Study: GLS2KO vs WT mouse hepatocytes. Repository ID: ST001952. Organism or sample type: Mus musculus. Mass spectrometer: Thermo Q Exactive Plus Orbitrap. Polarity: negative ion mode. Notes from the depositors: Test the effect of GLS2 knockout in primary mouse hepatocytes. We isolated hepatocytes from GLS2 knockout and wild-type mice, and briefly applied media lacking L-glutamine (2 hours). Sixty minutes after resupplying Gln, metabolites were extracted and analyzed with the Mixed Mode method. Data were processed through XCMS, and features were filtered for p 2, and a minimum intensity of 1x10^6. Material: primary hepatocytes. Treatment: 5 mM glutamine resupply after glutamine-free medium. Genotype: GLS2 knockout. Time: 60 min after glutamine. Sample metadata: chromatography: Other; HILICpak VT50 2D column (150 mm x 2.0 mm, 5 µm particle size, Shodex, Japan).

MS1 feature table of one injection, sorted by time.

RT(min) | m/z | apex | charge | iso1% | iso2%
27.73 | 68.0142 | 1.2e5 | - | - | -
27.73 | 116.0354 | 9.7e4 | - | - | -
27.73 | 127.6023 | 8.1e4 | - | - | -
27.73 | 126.2137 | 8.0e4 | - | - | -
27.79 | 76.0123 | 5.1e4 | - | - | -
27.79 | 126.8847 | 4.6e4 | - | - | -
27.83 | 126.7587 | 2.4e5 | - | - | -
27.83 | 126.9517 | 5.6e4 | - | - | -
27.84 | 126.8847 | 3.8e4 | - | - | -
27.84 | 126.9266 | 3.3e4 | - | - | -
27.87 | 126.9242 | 4.5e4 | - | - | -
27.89 | 68.0141 | 1.3e5 | - | - | -
27.89 | 126.9207 | 3.4e4 | - | - | -
27.90 | 127.6017 | 7.9e4 | - | - | -
27.92 | 372.9365 | 2.4e5 | - | - | -
27.92 | 270.8122 | 2.4e5 | - | - | -
27.92 | 134.0471 | 1.6e5 | 1 | 7 | -
27.92 | 127.0520 | 1.3e5 | - | - | -
27.92 | 72.9931 | 9.1e4 | - | - | -
27.92 | 126.9247 | 7.6e4 | - | - | -
27.92 | 98.8483 | 5.5e4 | - | - | -
27.92 | 276.3284 | 5.0e4 | - | - | -
27.93 | 222.8844 | 4.7e4 | - | - | -
27.93 | 370.9128 | 4.4e4 | - | - | -
27.93 | 157.0520 | 2.9e4 | - | - | -
27.94 | 126.8582 | 6.6e4 | - | - | -
27.96 | 116.0353 | 1.0e5 | - | - | -
27.96 | 126.2134 | 8.1e4 | - | - | -
27.96 | 126.8756 | 3.4e4 | - | - | -
27.96 | 126.9199 | 3.0e4 | 3 | 28 | -
27.97 | 65.0145 | 1.6e5 | 1 | 7 | -
27.97 | 72.9931 | 9.5e4 | - | - | -
27.97 | 126.8848 | 7.2e4 | - | - | -
27.97 | 99.0496 | 5.7e4 | - | - | -
27.97 | 74.9421 | 5.4e4 | - | - | -
27.97 | 75.0750 | 4.9e4 | - | - | -
27.97 | 126.9512 | 4.8e4 | - | - | -
27.97 | 277.2696 | 4.6e4 | - | - | -
27.97 | 84.9240 | 3.1e4 | - | - | -
28.00 | 126.9251 | 7.1e4 | - | - | -
